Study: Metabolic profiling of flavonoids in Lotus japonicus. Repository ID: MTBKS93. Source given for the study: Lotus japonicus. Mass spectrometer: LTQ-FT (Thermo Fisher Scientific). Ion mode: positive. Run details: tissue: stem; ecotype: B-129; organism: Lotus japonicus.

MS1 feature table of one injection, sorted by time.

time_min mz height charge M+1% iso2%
44.69 557.7645 1.7e4 - - -
44.69 681.7604 1.6e4 2 48 -
44.69 854.3754 1.6e4 - - -
44.69 1323.4971 1.3e4 1 95 -
44.69 662.0245 1.2e4 - - -
44.69 854.7107 1.1e4 - - -
44.69 686.2534 1.1e4 - - -
44.69 616.3927 9.5e3 - - -
44.70 1289.0449 2.4e4 2 81 -
44.70 1315.5025 1.6e4 1 89 44
44.72 235.1804 3.1e4 1 16 -
44.72 1281.5608 1.6e4 1 41 -
44.72 662.2527 1.3e4 2 71 -
44.72 1292.5402 1.3e4 2 137 -
44.72 1262.0292 1.3e4 - - -
44.72 657.7515 9.1e3 - - -
44.73 476.7377 3.5e4 2 68 -
44.73 615.3892 2.2e4 - - -
44.73 551.2739 1.3e4 - - -
44.73 468.2353 1.1e4 - - -
44.73 453.3363 1.0e4 - - -
44.73 572.2549 9.1e3 - - -
44.75 597.3786 3.7e4 1 38 -
44.75 773.4106 3.1e4 1 45 -
44.75 935.4631 2.3e4 1 48 -
44.75 759.4314 2.3e4 1 48 25
44.75 476.7315 1.6e4 2 53 -
44.75 651.2729 1.4e4 - - -
44.75 755.3999 1.2e4 - - -
44.75 1299.5345 1.2e4 1 80 -
44.75 1440.7006 1.1e4 - - -
44.75 641.7846 9.7e3 - - -
44.75 377.0414 8.7e3 - - -
44.78 249.2059 2.8e4 - - -
44.85 271.1878 3.7e4 - - -
44.85 1146.5307 1.6e4 1 59 -
44.85 910.3331 1.4e4 1 43 -
44.88 980.3409 1.2e4 1 47 -
44.88 647.2708 8.7e3 - - -
44.90 472.6697 1.2e4 2 61 -
44.99 1105.5415 1.9e4 1 63 26
44.99 936.3701 1.6e4 - - -
45.03 363.6039 9.5e3 2 50 -
45.04 308.0005 2.1e4 - - -
45.06 271.1878 3.5e4 - - -
45.06 235.1803 3.3e4 1 14 -
45.06 1273.6175 1.8e4 1 68 24
45.06 901.2947 9.4e3 1 36 -
45.08 744.2343 3.6e4 1 39 8
45.08 749.1896 2.6e4 1 37 -
45.08 363.6046 1.1e4 2 31 -
45.08 625.8193 1.1e4 2 71 -
45.09 731.2519 2.1e4 1 45 -
45.09 896.3387 1.8e4 1 43 -
45.09 575.2333 8.7e3 - - -
45.11 1089.5830 9.3e3 - - -
45.13 271.1878 3.4e4 - - -
45.18 1267.5948 1.9e4 1 67 20
45.19 472.7530 2.2e4 - - -
45.19 1022.5155 1.4e4 1 66 -
45.21 967.4862 3.2e4 - - -
45.23 249.2058 2.0e4 - - -
45.24 235.1803 2.6e4 1 15 -
45.24 1061.5153 1.6e4 1 73 -
45.31 973.4995 3.1e4 1 57 -
45.31 690.3329 2.7e4 1 33 -
45.31 308.0005 1.9e4 - - -
45.31 695.2883 1.6e4 1 31 -
45.31 304.6406 9.8e3 - - -
45.33 271.1878 3.2e4 1 17 -
45.33 754.3274 2.1e4 1 41 -
45.33 968.4899 1.7e4 1 44 -
45.33 1092.5935 1.7e4 1 71 -
45.34 719.2906 3.2e4 1 39 -
45.34 249.2058 2.1e4 1 20 -
45.34 309.9976 2.1e4 - - -
45.34 1133.3461 1.2e4 - - -
45.34 473.2547 1.0e4 2 41 -
45.34 946.0057 8.8e3 - - -
45.36 1128.3904 2.8e4 - - -
45.36 1075.3430 2.0e4 1 48 -
45.36 759.2831 1.2e4 1 47 -
45.36 783.4520 9.2e3 1 43 -
45.39 515.2122 8.9e3 - - -
45.41 308.0004 2.1e4 - - -
45.43 691.2204 1.3e4 - - -
45.47 1105.5771 2.1e4 1 66 22
45.47 408.2227 1.5e4 - - -
45.47 413.1780 1.1e4 - - -
45.51 271.1878 3.4e4 1 18 -
45.51 561.8450 9.4e3 2 83 -
45.53 1121.5714 1.6e4 1 52 28
45.56 651.3020 3.3e4 1 39 -
45.56 309.9975 2.2e4 1 18 -
45.56 610.7773 1.1e4 2 64 -
45.56 663.2657 9.3e3 - - -
45.56 649.2864 9.0e3 1 58 45
45.57 249.2058 2.0e4 - - -
45.57 1243.5335 1.6e4 1 80 -
45.59 1207.5720 3.4e4 1 64 26
45.59 1091.5621 1.0e4 1 50 -
45.61 308.0004 1.9e4 - - -
45.61 1133.3457 1.3e4 - - -
45.61 826.3122 1.1e4 1 41 -
45.61 635.4154 9.2e3 - - -
45.62 1129.3940 1.5e4 1 41 -
45.62 1061.3271 1.1e4 1 46 -
45.62 645.2771 9.6e3 2 64 -
45.64 1273.5810 3.5e4 1 65 24
45.64 235.1803 3.0e4 1 19 -
45.64 249.2058 2.4e4 - - -
45.64 380.0321 1.6e4 1 19 -
45.64 791.2754 1.5e4 1 52 -
45.64 455.3519 1.2e4 - - -
45.64 1093.3540 1.1e4 - - -
45.66 625.8011 1.7e4 2 68 -
45.66 975.5169 1.2e4 1 69 -
45.66 560.2818 9.2e3 - - -
45.67 308.0005 2.2e4 1 21 -
45.67 994.5575 1.1e4 - - -
45.67 897.2801 9.5e3 - - -
45.73 501.1851 2.4e4 1 27 16
45.73 920.3903 2.3e4 1 43 -
45.73 1049.5158 1.1e4 2 96 -
45.73 1010.3255 8.9e3 - - -
45.75 974.4432 3.0e4 1 52 -
45.75 479.2044 2.5e4 1 23 -
45.75 1001.3802 1.3e4 1 45 -
45.75 532.1234 1.1e4 1 49 -
45.75 523.1764 1.1e4 - - -
45.75 239.6070 1.0e4 - - -
45.75 1087.4842 9.9e3 - - -
45.77 285.1695 2.6e4 1 21 -
45.77 461.1943 2.5e4 - - -
45.77 248.1195 2.2e4 2 17 -
45.77 1019.3303 2.2e4 1 59 60
45.77 517.1590 1.9e4 1 21 -
45.77 498.1858 1.7e4 2 46 -
45.77 545.1212 1.5e4 - - -
45.77 517.1675 1.1e4 - - -
45.77 739.2593 1.1e4 1 68 -
45.77 1023.3247 1.1e4 1 43 -
45.77 737.2883 1.1e4 2 69 -
45.77 230.6017 9.1e3 2 35 -
45.77 981.3742 9.0e3 - - -
45.77 503.1703 8.8e3 - - -
45.78 541.1255 3.3e4 1 22 59
45.78 754.3275 2.2e4 1 35 -
45.78 443.1910 1.7e4 - - -
45.78 250.5971 1.2e4 - - -
45.78 239.6062 1.1e4 - - -
45.78 250.5981 1.0e4 - - -
45.78 928.4372 9.8e3 1 38 -
45.78 230.6008 9.6e3 2 33 -
45.80 719.2906 3.4e4 1 35 -
45.82 520.7451 1.1e4 2 67 -
45.85 1245.5876 2.6e4 1 86 29
45.85 606.3483 1.7e4 - - -
45.85 930.4684 1.6e4 1 47 -
45.85 1041.4508 1.6e4 1 71 -
45.85 611.3036 1.3e4 - - -
45.85 663.2655 9.1e3 - - -
45.86 235.1803 2.5e4 1 20 -
45.86 731.2513 9.1e3 - - -
45.88 726.2965 2.4e4 1 42 -
45.88 1092.5932 2.1e4 1 55 -
45.88 1063.4704 1.6e4 1 63 -
45.88 937.4784 1.3e4 - - -
45.90 962.3276 2.4e4 1 46 -
45.90 733.3791 1.8e4 1 38 -
45.90 557.3470 1.1e4 - - -
45.90 512.2058 9.2e3 - - -
45.91 249.2059 2.1e4 - - -
45.91 895.4316 1.8e4 1 45 -
45.93 967.2835 9.6e3 1 48 -
45.93 405.2079 9.4e3 - - -
45.96 429.1755 9.7e3 - - -
45.96 304.6408 8.9e3 - - -
46.02 235.1802 2.6e4 1 14 -
46.02 1485.6521 1.5e4 1 78 35
46.02 1231.5729 1.3e4 1 73 -
46.02 959.5203 1.2e4 1 54 -
46.06 465.2330 1.4e4 1 21 -
46.10 1195.5515 1.3e4 1 72 21
46.15 777.4415 2.2e4 1 50 -
46.15 1245.5882 1.5e4 1 74 39
46.15 814.4942 1.4e4 1 48 -
46.15 617.4046 1.2e4 1 39 -
46.16 249.2058 2.3e4 1 15 -
46.16 686.2652 1.1e4 - - -
46.18 1347.5825 1.3e4 1 80 39
46.18 1105.5775 1.3e4 1 67 -
46.18 1075.5307 1.0e4 1 66 36
46.18 674.2963 9.7e3 2 70 -
46.18 932.3174 9.2e3 - - -
46.19 897.2803 1.5e4 1 56 -
46.19 457.1466 8.8e3 - - -
46.21 452.1914 3.0e4 1 26 -
46.23 658.2552 1.3e4 2 60 -
46.23 791.4210 1.3e4 - - -
